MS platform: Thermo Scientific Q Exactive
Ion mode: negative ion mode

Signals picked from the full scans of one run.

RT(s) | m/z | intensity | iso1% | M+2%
1056 | 287.969 | 6.7e4 | - | -
1056 | 440.861 | 6.3e4 | - | -
1056 | 190.955 | 5.4e4 | - | -
1056 | 276.950 | 5.2e4 | - | -
1056 | 122.968 | 5.2e4 | - | -
1056 | 215.010 | 5.0e4 | - | -
1056 | 140.910 | 4.1e4 | - | -
1056 | 167.989 | 3.9e4 | - | -
1057 | 334.897 | 3.6e5 | - | -
1057 | 198.966 | 2.1e5 | - | -
1057 | 201.020 | 2.1e5 | - | -
1057 | 326.909 | 1.3e5 | - | -
1057 | 264.908 | 1.1e5 | - | -
1057 | 346.912 | 8.6e4 | - | -
1057 | 121.031 | 8.6e4 | - | -
1057 | 299.006 | 7.9e4 | - | -
1057 | 440.887 | 7.6e4 | - | -
1057 | 238.958 | 6.3e4 | - | -
1057 | 392.881 | 5.8e4 | - | -
1057 | 258.047 | 4.6e4 | - | -
1057 | 272.922 | 1.9e5 | - | -
1057 | 206.950 | 1.7e5 | - | -
1057 | 248.961 | 1.5e5 | - | -
1057 | 356.904 | 1.2e5 | - | -
1057 | 262.929 | 1.1e5 | - | -
1057 | 95.010 | 9.5e4 | - | -
1057 | 202.953 | 9.1e4 | - | -
1057 | 80.012 | 7.1e4 | - | -
1057 | 99.046 | 6.0e4 | - | -
1057 | 330.880 | 5.9e4 | - | -
1057 | 378.886 | 5.9e4 | - | -
1057 | 350.870 | 5.3e4 | - | -
1057 | 328.901 | 5.2e4 | - | -
1057 | 283.029 | 5.1e4 | - | -
1057 | 220.919 | 4.9e4 | - | -
1057 | 336.964 | 4.0e4 | - | -
1058 | 298.932 | 1.6e5 | - | -
1058 | 198.937 | 7.5e4 | - | -
1058 | 256.996 | 5.2e4 | - | -
1058 | 98.975 | 2.5e5 | - | -
1058 | 130.060 | 1.5e5 | - | -
1058 | 254.961 | 9.3e4 | - | -
1058 | 177.983 | 9.3e4 | - | -
1058 | 342.896 | 7.0e4 | - | -
1058 | 178.896 | 5.6e4 | - | -
1058 | 158.970 | 5.4e4 | - | -
1058 | 352.006 | 4.3e4 | - | -
1058 | 304.901 | 4.3e4 | - | -
1058 | 137.997 | 4.1e4 | - | -
1058 | 160.962 | 3.4e4 | - | -
1059 | 91.030 | 8.4e4 | - | -
1059 | 159.009 | 6.4e4 | - | -
1059 | 367.882 | 6.2e4 | - | -
1059 | 99.046 | 4.5e4 | - | -
1060 | 278.932 | 7.8e4 | - | -
1060 | 370.873 | 5.9e4 | - | -
1060 | 114.936 | 4.0e4 | - | -
1060 | 224.916 | 1.8e5 | - | -
1060 | 222.914 | 1.1e5 | - | -
1060 | 180.932 | 1.0e5 | - | -
1060 | 246.858 | 5.4e4 | - | -
1060 | 203.033 | 4.3e4 | - | -
1060 | 204.877 | 4.2e4 | - | -
1061 | 134.973 | 3.2e5 | - | -
1061 | 200.945 | 3.5e4 | - | -
1061 | 97.000 | 2.0e5 | - | -
1061 | 179.976 | 1.1e5 | - | -
1061 | 107.036 | 8.6e4 | - | -
1062 | 112.052 | 2.6e5 | - | -
1062 | 96.960 | 1.7e5 | - | -
1062 | 94.951 | 9.8e4 | - | -
1062 | 140.997 | 7.0e4 | - | -
1062 | 166.957 | 4.6e4 | - | -
1062 | 200.174 | 3.3e4 | - | -
1062 | 98.974 | 2.1e5 | - | -
1062 | 141.036 | 1.4e5 | - | -
1064 | 179.049 | 4.4e4 | - | -
1064 | 96.939 | 2.2e5 | - | -
1064 | 214.940 | 8.3e4 | - | -
1064 | 141.092 | 3.8e4 | - | -
1065 | 145.087 | 3.3e4 | - | -
1065 | 436.844 | 3.5e4 | - | -
1066 | 78.937 | 6.8e4 | - | -
1066 | 158.944 | 6.7e4 | - | -
1066 | 114.980 | 6.2e4 | - | -
1066 | 113.024 | 5.3e4 | - | -
1066 | 123.902 | 5.2e4 | - | -
1066 | 248.987 | 4.9e4 | - | -
1067 | 118.952 | 1.2e5 | - | -
1067 | 145.971 | 4.8e4 | - | -
1067 | 179.050 | 4.0e4 | - | -
1068 | 141.042 | 4.2e4 | - | -
1069 | 112.052 | 2.5e5 | - | -
1070 | 94.951 | 1.2e5 | - | -
1070 | 78.936 | 8.5e4 | - | -
1070 | 180.952 | 6.6e4 | - | -
1070 | 154.940 | 6.0e4 | - | -
1071 | 156.998 | 1.6e5 | - | -
1072 | 136.962 | 7.3e4 | - | -
1074 | 96.939 | 2.2e5 | - | -
